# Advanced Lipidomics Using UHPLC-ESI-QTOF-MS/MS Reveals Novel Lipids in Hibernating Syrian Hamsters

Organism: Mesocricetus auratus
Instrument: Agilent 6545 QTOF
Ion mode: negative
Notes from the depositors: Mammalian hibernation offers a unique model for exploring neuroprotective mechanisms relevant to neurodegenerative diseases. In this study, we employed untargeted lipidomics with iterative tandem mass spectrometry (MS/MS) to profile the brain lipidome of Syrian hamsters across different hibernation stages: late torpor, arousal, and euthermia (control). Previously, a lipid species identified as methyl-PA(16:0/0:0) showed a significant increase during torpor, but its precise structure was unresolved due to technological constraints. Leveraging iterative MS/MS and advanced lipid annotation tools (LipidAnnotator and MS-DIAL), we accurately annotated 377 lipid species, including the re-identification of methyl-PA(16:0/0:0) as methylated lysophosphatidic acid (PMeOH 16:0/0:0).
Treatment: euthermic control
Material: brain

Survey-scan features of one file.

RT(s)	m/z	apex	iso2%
742	892.639	3.9e3	24
742	1040.800	3.3e3	-
742	287.993	3.1e3	-
742	278.186	1.7e3	-
742	1421.947	1.6e3	-
742	978.788	1.5e3	-
742	292.202	1.4e3	-
742	325.149	1.2e3	-
742	957.723	1.1e3	-
742	952.772	9.6e2	-
742	840.608	9.5e2	-
743	298.155	9.6e2	-
743	1016.803	5.6e3	-
743	641.527	3.9e3	44
743	1042.817	2.4e3	-
743	1004.804	1.2e3	-
743	221.153	1.0e3	-
744	667.543	7.9e3	41
744	309.278	3.1e3	-
744	1447.962	2.0e3	53
744	1469.944	1.4e3	-
744	423.419	8.2e3	-
744	626.586	3.1e3	-
744	399.311	1.1e3	-
745	886.733	1.4e3	-
745	866.588	1.4e3	-
745	796.701	1.2e3	-
746	988.772	3.4e3	-
746	659.537	3.2e3	36
746	424.423	2.5e3	-
746	652.605	1.3e3	-
746	1523.989	1.1e3	-
746	1014.786	3.4e3	-
746	722.663	3.0e3	-
746	217.002	2.7e3	-
746	898.734	1.6e3	-
747	718.589	5.5e3	-
747	1138.800	1.6e3	-
747	1080.820	2.0e3	-
747	699.625	1.9e3	-
747	851.654	1.4e3	-
747	1102.800	1.1e3	-
748	964.773	6.0e3	-
748	692.655	6.0e3	-
748	938.757	4.3e3	19
748	737.636	2.6e3	-
748	738.653	1.5e3	-
748	766.691	1.5e3	-
748	1054.805	1.2e3	-
748	1496.963	1.0e3	-
748	990.788	8.4e3	-
748	1018.819	4.9e3	27
748	1473.977	2.0e3	-
748	1074.806	1.2e3	-
748	306.217	1.2e3	-
748	770.684	1.2e3	-
748	1072.791	1.1e3	-
748	669.558	9.6e2	-
748	1046.777	9.5e2	-
749	746.640	2.2e3	46
749	824.658	1.8e3	-
749	889.698	1.5e3	-
749	892.698	1.4e3	-
749	684.605	8.7e3	41
749	762.622	7.0e3	15
749	885.702	5.6e3	20
749	740.676	5.0e3	18
749	856.723	2.9e3	-
749	648.628	2.7e3	-
749	1499.993	2.4e3	51
749	861.660	1.9e3	-
749	773.660	1.9e3	-
749	888.681	1.7e3	-
749	716.628	1.5e3	-
749	808.610	1.3e3	-
749	858.621	1.2e3	-
749	1495.960	1.1e3	-
750	859.687	5.4e3	25
750	798.638	2.4e3	-
750	862.662	2.2e3	31
750	743.650	1.9e3	-
750	1521.975	1.5e3	-
750	694.481	1.1e3	-
750	828.648	2.4e3	-
750	835.640	1.7e3	44
751	910.652	1.1e3	-
751	1032.799	7.8e3	28
751	1114.801	1.0e3	-
752	635.597	1.1e3	-
752	101.060	1.1e3	-
752	1449.977	3.3e3	-
752	743.620	2.4e3	-
752	705.602	2.3e3	-
752	1471.960	2.0e3	-
752	389.273	2.0e3	-
753	982.783	7.1e3	20
753	450.330	2.3e3	-
753	679.587	2.0e3	-
753	1064.786	1.1e3	-
753	1008.800	3.7e3	39
753	1475.993	2.8e3	-
753	1497.975	1.7e3	-
753	1036.829	1.4e3	-
754	1040.804	2.8e3	-
754	719.590	2.2e3	-
754	199.169	1.4e3	-
754	927.712	1.1e3	-
754	901.697	9.8e2	-
754	1399.963	2.1e3	36
754	1421.945	1.2e3	-
755	449.327	5.3e3	-
755	240.968	1.5e3	-
755	749.630	1.4e3	-
755	1044.832	1.4e3	-
755	699.569	1.0e3	-
755	723.614	4.0e3	17
755	930.716	2.5e3	26
755	1425.978	2.4e3	50
755	1042.815	1.6e3	-
755	1447.959	1.6e3	-
756	112.985	7.6e3	-
756	482.298	1.8e3	-
756	1012.719	1.0e3	-
756	493.338	1.8e3	-
756	783.683	1.3e3	-
757	713.641	2.7e3	-
757	780.707	2.7e3	-
757	1451.992	1.9e3	32
757	1006.825	1.5e3	-
757	764.638	1.3e3	-
757	756.660	1.0e3	-
757	807.670	2.1e3	-
757	686.620	1.3e3	-
757	760.657	1.2e3	-
757	1474.977	1.0e3	-
758	757.666	2.8e3	-
758	787.677	1.2e3	-
758	692.655	1.0e3	-
758	754.692	7.5e3	15
758	680.655	3.0e3	-
758	812.653	2.3e3	-
758	808.669	2.1e3	-
758	730.645	1.7e3	41
759	722.665	3.1e3	-
759	1502.008	1.4e3	50
759	725.640	1.0e3	-
759	1523.991	9.9e2	-
759	1016.803	2.6e3	-
760	1046.850	1.6e3	-
760	309.278	1.1e3	-
760	633.458	1.0e3	-
761	1020.835	8.2e3	27
761	669.558	4.6e3	40
761	1018.819	3.8e3	-
761	1060.830	9.5e2	-
762	966.788	7.2e3	26
762	992.804	6.8e3	-
762	695.574	2.7e3	44
762	1048.791	1.3e3	-
762	456.280	1.1e3	-
762	1074.807	1.1e3	-
762	337.310	1.0e3	-
763	745.634	1.5e3	-
763	821.686	1.4e3	-
763	242.175	1.0e3	-
763	649.612	9.9e2	-
763	1478.007	2.4e3	53
763	1499.990	1.7e3	-
764	763.645	3.9e3	20
764	353.202	1.2e3	-
764	711.614	4.1e3	-
764	713.585	2.3e3	45
765	872.636	1.3e3	-
765	138.019	9.7e2	-
766	863.691	1.6e3	-
766	1401.978	1.1e3	-
766	794.723	1.1e3	-
766	1427.994	5.8e3	38
766	724.681	3.6e3	-
766	1449.976	3.4e3	44
766	720.686	2.0e3	-
767	774.673	2.1e3	-
767	744.660	1.0e3	-
767	768.707	4.1e3	18
767	1454.009	3.7e3	38
767	1475.991	2.4e3	-
767	1010.815	2.2e3	-
767	801.692	1.4e3	-
767	1557.992	9.5e2	-
768	694.670	4.1e3	-
768	771.682	1.6e3	-
768	809.580	1.4e3	-
768	822.687	1.3e3	-
768	483.306	9.8e2	-
768	829.583	4.3e3	-
768	736.681	2.3e3	-
768	521.273	1.5e3	-
769	890.701	1.9e3	-
769	101.001	1.2e3	-
769	1044.832	9.5e2	-
770	1008.841	1.1e3	-
771	779.590	5.9e3	-
771	733.634	1.6e3	-
772	551.024	3.1e3	-
772	707.618	1.4e3	-
773	507.513	8.0e3	-
773	1060.874	1.6e3	-
773	443.258	1.2e3	-
773	471.280	9.8e2	-
774	1034.859	1.9e3	-
774	751.645	1.6e3	-
775	1048.866	2.3e3	31
776	808.738	1.8e3	-
776	835.701	1.2e3	-
776	305.055	9.8e2	-
776	1022.848	1.9e3	-
777	738.697	7.5e3	16
777	1020.835	2.7e3	-
777	741.672	1.5e3	-
777	782.723	7.9e3	15
777	994.820	4.4e3	25
777	785.698	2.6e3	-
777	836.700	1.7e3	-
777	722.701	1.2e3	-
778	470.300	1.1e3	-
778	708.686	1.1e3	-
778	455.277	3.5e3	-
778	758.677	1.7e3	37
778	750.697	1.1e3	-
779	1456.025	4.7e3	44
779	1478.007	3.2e3	43
779	457.275	1.6e3	-
780	1430.010	1.2e3	-
780	1560.009	1.1e3	46
780	876.812	1.1e3	-
781	747.650	2.5e3	-
781	721.634	4.2e3	20
785	739.645	1.5e3	-
786	521.529	4.2e3	-
786	470.277	2.8e3	-
786	765.660	2.6e3	17
787	752.712	4.0e3	18
787	772.693	1.1e3	-
788	796.739	3.5e3	22
788	799.713	1.2e3	-
789	353.202	1.1e3	-
789	764.713	1.7e3	-
790	1088.905	4.3e3	31
790	1125.885	1.1e3	-
790	1037.879	1.1e3	-
792	1024.040	2.5e3	-
793	1062.890	3.0e3	-
793	877.797	1.8e3	-
793	1098.867	1.0e3	-
794	232.170	1.3e3	-
794	1025.043	1.0e3	-
795	1022.851	1.3e3	-
795	101.001	9.7e2	-
795	341.198	1.0e3	-
796	861.675	3.3e3	34
796	1036.875	1.4e3	-
797	878.808	1.2e3	-
797	171.101	1.8e3	-
798	769.703	1.5e3	-
799	766.728	6.1e3	15
799	535.545	3.2e3	-
799	786.708	1.1e3	-
800	810.754	5.5e3	19
800	862.785	1.8e3	27
800	785.666	1.5e3	-
800	813.729	1.4e3	-
800	750.732	9.6e2	-
800	888.802	1.9e3	27
800	237.080	9.8e2	-
800	1106.917	9.8e2	-
802	1064.907	2.3e3	29
802	904.843	1.7e3	-
804	447.269	1.7e3	-
807	892.831	1.2e3	-
810	753.566	1.8e3	-
810	751.567	2.8e3	-
810	789.627	1.1e3	-
811	780.743	2.8e3	19
812	824.769	2.1e3	-
812	752.569	1.6e3	-
813	327.182	1.6e3	-
813	792.744	1.5e3	-
814	549.560	2.3e3	-
814	888.802	1.7e3	-
814	470.300	1.1e3	-
814	1091.925	1.1e3	-
815	1090.921	1.5e3	-
816	687.022	1.1e3	-
818	905.828	2.3e3	-
818	383.315	1.7e3	-
818	482.297	1.3e3	-
819	340.202	3.5e3	-
819	509.020	1.2e3	-
819	1015.817	1.0e3	-
822	265.146	3.3e3	-
824	890.816	2.2e3	25
824	794.759	3.8e3	20
825	838.785	2.2e3	-
825	1053.884	2.1e3	37
826	955.970	1.2e3	-
827	306.025	1.8e3	-
827	773.004	1.1e3	-
828	932.875	1.2e3	34
828	619.032	1.1e3	-
829	965.998	9.6e2	-
830	563.576	1.5e3	-
830	338.238	9.9e2	-
832	239.066	2.6e3	-
832	920.864	1.6e3	-
833	279.231	1.7e3	-
833	482.297	1.2e3	-
835	345.014	2.6e3	-
839	808.774	2.1e3	-
840	820.775	1.0e3	-
841	519.347	1.1e3	-
842	501.241	1.1e3	-
845	933.859	1.6e3	-
845	253.081	1.2e3	-
846	577.592	1.0e3	-
848	523.033	2.5e3	-
848	253.216	1.2e3	-
848	950.874	9.7e2	-
849	269.211	2.0e3	-
849	719.588	1.9e3	-
849	647.027	3.1e3	-
849	101.001	1.3e3	-
849	481.025	9.6e2	-
850	699.477	1.1e3	-
852	773.003	1.0e3	-
852	823.794	1.4e3	-
854	822.790	2.6e3	-
857	353.202	1.5e3	-
859	185.153	1.6e3	-
860	948.894	1.0e3	-
860	304.046	1.2e3	-
860	1079.977	1.1e3	-
862	965.893	9.8e2	-
863	271.226	1.2e3	-
863	529.273	1.1e3	-
863	920.864	1.4e3	-
864	964.890	9.6e2	-
865	326.186	4.2e3	-
866	1023.976	1.3e3	-
866	277.027	2.1e3	-
866	325.310	1.4e3	-
867	359.030	3.2e3	-
869	312.297	1.3e3	-
870	227.200	2.6e3	-
872	241.216	3.0e3	-
876	983.994	1.4e3	-
879	393.170	1.8e3	-
880	297.242	2.6e3	-
881	482.312	1.1e3	-
882	1004.025	1.0e3	-
883	537.029	9.9e2	-
884	605.022	1.4e3	-
889	773.005	1.1e3	-
890	113.022	1.6e3	-
892	513.990	1.2e3	-
892	331.035	1.0e3	-
893	605.022	1.6e3	-
894	565.024	3.1e3	-
894	353.202	1.3e3	-
894	430.015	9.8e2	-
894	117.018	9.8e2	-
895	407.186	1.8e3	-
896	319.015	1.1e3	-
897	948.895	1.1e3	-
898	982.995	5.0e3	-
899	992.923	1.2e3	-
900	403.263	1.6e3	-
900	118.040	9.6e2	-
902	299.257	1.3e3	-
902	341.198	1.1e3	-
902	309.172	2.0e3	-
904	482.320	1.1e3	-
905	236.077	5.7e3	-
905	413.037	1.2e3	-
905	1134.890	1.3e3	52
906	1071.894	2.6e3	29
909	482.297	1.0e3	-
911	362.980	1.6e3	-
912	313.166	1.1e3	-
916	715.019	1.4e3	-
917	213.185	1.1e3	-
923	495.040	1.1e3	-
924	441.032	4.7e3	-
924	183.101	2.2e3	-
926	758.023	1.0e3	-
930	611.275	9.7e2	-
933	774.969	2.0e3	-
939	771.016	1.9e3	-
939	399.022	1.3e3	-
940	773.004	1.1e3	-
940	976.926	1.1e3	-
